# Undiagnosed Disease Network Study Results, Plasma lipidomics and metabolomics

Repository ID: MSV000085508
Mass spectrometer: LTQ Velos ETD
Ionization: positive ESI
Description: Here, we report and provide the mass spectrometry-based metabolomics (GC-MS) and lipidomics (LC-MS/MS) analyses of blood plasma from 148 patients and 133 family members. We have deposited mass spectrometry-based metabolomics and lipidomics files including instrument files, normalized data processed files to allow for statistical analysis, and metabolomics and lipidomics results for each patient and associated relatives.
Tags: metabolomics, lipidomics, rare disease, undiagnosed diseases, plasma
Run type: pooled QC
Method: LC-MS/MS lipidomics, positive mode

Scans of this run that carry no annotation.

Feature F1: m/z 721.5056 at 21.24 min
703.5078: 4%, 661.5424: 3%, 639.5563: 3%, 597.5281: 6%, 596.5344: 4%, 506.4679: 3%, 481.3135: 5%, 480.3222: 8%, 479.2578: 6%, 185.9646: 18%, 185.0604: 30%, 183.9834: 100%

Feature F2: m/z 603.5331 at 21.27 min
585.5032: 8%, 547.3704: 10%, 529.3971: 29%, 335.1313: 5%, 319.1657: 100%, 301.2628: 9%, 283.1411: 5%, 267.1476: 43%, 265.2470: 6%, 263.1303: 84%, 249.1600: 13%, 245.1206: 16%, 235.0446: 6%, 193.1624: 7%, 189.0761: 7%, 179.0901: 6%, 177.0069: 8%, 175.0819: 16%, 173.0407: 5%, 162.9984: 13%, 161.0588: 13%, 151.1449: 5%, 149.0383: 8%, 147.0520: 6%, 145.0114: 6%, 137.0650: 7%, 134.9731: 10%, 132.9724: 6%

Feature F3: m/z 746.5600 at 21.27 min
728.5869: 9%, 727.6312: 2%, 605.5248: 96%, 604.5657: 15%, 603.5433: 10%, 186.1062: 2%, 184.9906: 17%, 184.0313: 100%

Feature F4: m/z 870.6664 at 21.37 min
758.9554: 6%, 730.1292: 7%, 588.4263: 6%, 402.3931: 6%, 362.0312: 6%, 277.3029: 6%, 260.0471: 5%, 242.8976: 6%, 184.0726: 100%, 93.9124: 5%

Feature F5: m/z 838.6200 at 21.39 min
779.5286: 12%, 778.5599: 11%, 186.0579: 5%, 185.0696: 15%, 184.0287: 100%

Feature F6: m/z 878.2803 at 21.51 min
829.1937: 100%, 828.3516: 14%, 607.1754: 7%, 533.1106: 2%, 311.1071: 4%, 237.0680: 21%

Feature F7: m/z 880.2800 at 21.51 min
313.0953: 2%, 311.0979: 6%, 239.0757: 23%, 238.0799: 26%, 237.0793: 100%, 223.0638: 5%, 207.0685: 3%, 163.0604: 5%

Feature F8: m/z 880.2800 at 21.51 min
831.1098: 100%, 830.2521: 16%, 609.0747: 4%, 239.0098: 4%, 238.0281: 4%, 237.0013: 15%

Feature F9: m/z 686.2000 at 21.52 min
477.0023: 13%, 431.0866: 55%, 430.0881: 16%, 429.0886: 26%, 402.9822: 22%, 400.9830: 12%, 361.0258: 71%, 360.0282: 34%, 359.0281: 62%, 357.0674: 68%, 356.0701: 33%, 355.0695: 57%, 343.0152: 100%, 342.0180: 52%, 341.0174: 89%, 299.0618: 14%, 287.0072: 15%, 285.0091: 19%, 283.0479: 14%, 281.0513: 23%, 239.0947: 17%, 225.0430: 36%, 223.0796: 22%, 222.0855: 15%, 221.0842: 62%, 207.0324: 15%, 149.0448: 52%, 147.0654: 16%

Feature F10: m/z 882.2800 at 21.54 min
313.0965: 4%, 311.0982: 5%, 241.0710: 4%, 240.0763: 9%, 239.0756: 58%, 238.0797: 41%, 237.0791: 100%, 225.0578: 3%, 223.0632: 4%, 207.0690: 3%, 163.0604: 5%

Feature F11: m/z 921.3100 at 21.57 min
908.7653: 19%, 904.5488: 5%, 903.8008: 12%, 903.0115: 4%, 893.0092: 8%, 884.6132: 4%, 870.3997: 7%, 867.5665: 9%, 861.5368: 14%, 836.4843: 77%, 835.4459: 100%, 827.1056: 13%, 787.2798: 6%, 776.4218: 4%, 703.4978: 3%, 688.8494: 13%, 670.5856: 3%, 639.5867: 4%, 638.6143: 6%, 578.1682: 8%

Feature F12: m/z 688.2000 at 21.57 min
655.0363: 2%, 449.0223: 3%, 447.1133: 3%, 433.0304: 97%, 432.0345: 57%, 431.0180: 100%, 430.0794: 31%, 429.0760: 19%, 360.1247: 2%, 359.0472: 12%, 358.0336: 9%, 357.0182: 26%, 356.0448: 10%, 355.0237: 7%, 344.9776: 5%, 343.9636: 7%, 342.9557: 13%, 341.9913: 7%, 341.1283: 3%, 269.0257: 2%, 223.1236: 3%, 221.0623: 2%

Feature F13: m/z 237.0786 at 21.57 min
225.1746: 3%, 223.1593: 16%, 219.1408: 100%, 209.1096: 10%, 207.0642: 3%, 201.2482: 14%, 195.1492: 12%, 194.2451: 8%, 191.9928: 7%, 180.9784: 2%, 179.2118: 9%, 171.1070: 13%, 160.9637: 2%, 159.1272: 18%, 153.0319: 17%, 149.1409: 14%, 141.1570: 11%, 126.0536: 3%, 123.0187: 9%, 109.0780: 5%, 107.0270: 4%, 105.0634: 4%, 104.0563: 26%, 88.9417: 7%

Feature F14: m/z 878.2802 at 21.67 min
829.1678: 100%, 828.5474: 17%, 607.1298: 6%, 533.0905: 3%, 311.0600: 4%, 237.0415: 23%

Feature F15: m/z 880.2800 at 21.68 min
313.0938: 2%, 312.0980: 2%, 311.0973: 4%, 239.0755: 21%, 238.0796: 24%, 237.0791: 100%, 223.0638: 6%, 207.0691: 2%, 163.0602: 4%

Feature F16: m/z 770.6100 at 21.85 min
711.5438: 6%, 710.5452: 10%, 629.5353: 100%, 508.4351: 3%, 502.3098: 11%, 184.1228: 90%

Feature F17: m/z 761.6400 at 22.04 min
743.5656: 18%, 186.0051: 12%, 185.0039: 33%, 184.0187: 100%

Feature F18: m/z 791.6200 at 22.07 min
187.0812: 2%, 186.0776: 20%, 185.0768: 31%, 184.0732: 100%, 124.9997: 4%

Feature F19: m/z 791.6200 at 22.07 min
762.1490: 7%, 186.0175: 19%, 185.0215: 34%, 184.0374: 100%

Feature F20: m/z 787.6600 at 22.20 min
769.6309: 20%, 186.1344: 10%, 185.1204: 24%, 184.0279: 100%

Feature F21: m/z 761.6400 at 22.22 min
743.6076: 17%, 637.5319: 4%, 186.0269: 10%, 185.0140: 31%, 184.0294: 100%

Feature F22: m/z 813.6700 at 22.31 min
795.5780: 20%, 794.6467: 5%, 753.4117: 2%, 185.9421: 9%, 184.9758: 25%, 183.9758: 100%

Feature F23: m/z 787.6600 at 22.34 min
769.6338: 22%, 768.5803: 2%, 185.9993: 9%, 184.9899: 26%, 183.9821: 100%

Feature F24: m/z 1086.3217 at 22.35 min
1068.7373: 4%, 1051.6339: 3%, 1051.0099: 35%, 1037.0844: 92%, 1036.0562: 18%, 1026.4026: 4%, 798.9762: 3%, 681.2287: 3%, 651.1725: 5%, 577.0856: 19%, 574.9830: 3%, 519.1928: 7%, 503.0208: 57%, 445.0381: 12%, 429.0358: 67%, 415.1291: 5%, 371.1624: 14%, 359.0500: 4%, 355.0088: 100%, 340.9127: 17%, 326.9370: 5%, 325.0294: 5%, 299.0887: 6%, 295.1233: 4%, 284.9753: 5%, 281.0622: 27%, 266.9689: 13%, 249.0395: 4%

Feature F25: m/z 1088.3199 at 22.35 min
1070.5682: 8%, 1053.1820: 29%, 1039.2498: 100%, 1038.5836: 44%, 1037.6317: 12%, 1023.0509: 7%, 801.4260: 7%, 790.9004: 5%, 653.1360: 8%, 579.1517: 18%, 576.9814: 10%, 519.9516: 5%, 505.0564: 30%, 504.0538: 25%, 503.0468: 33%, 445.1966: 7%, 431.0828: 32%, 430.0591: 13%, 429.0425: 34%, 356.9758: 28%, 355.9437: 37%, 355.0778: 95%, 341.8948: 10%, 341.0055: 7%, 281.0254: 21%, 267.9112: 6%, 266.9290: 15%, 265.9662: 7%

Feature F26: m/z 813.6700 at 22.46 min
796.6219: 4%, 795.6230: 24%, 794.7102: 4%, 753.6710: 3%, 186.0437: 7%, 185.0037: 25%, 184.0320: 100%

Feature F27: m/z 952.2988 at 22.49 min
903.1284: 100%, 902.2700: 14%, 681.0898: 9%, 607.1246: 4%, 311.0453: 3%, 237.0004: 21%

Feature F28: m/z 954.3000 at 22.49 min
312.0983: 2%, 311.0977: 5%, 239.0757: 19%, 238.0798: 24%, 237.0793: 100%, 223.0636: 6%, 207.0688: 4%, 163.0604: 4%

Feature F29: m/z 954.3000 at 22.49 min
905.1526: 100%, 904.0831: 17%, 683.2225: 5%, 682.3063: 2%, 609.1222: 2%, 239.0240: 3%, 238.0497: 3%, 237.0483: 13%

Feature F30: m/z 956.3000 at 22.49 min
313.0956: 3%, 312.0979: 2%, 311.0978: 5%, 241.0729: 3%, 240.0764: 8%, 239.0757: 47%, 238.0798: 39%, 237.0792: 100%, 225.0589: 2%, 223.0639: 5%, 207.0694: 3%, 163.0604: 5%
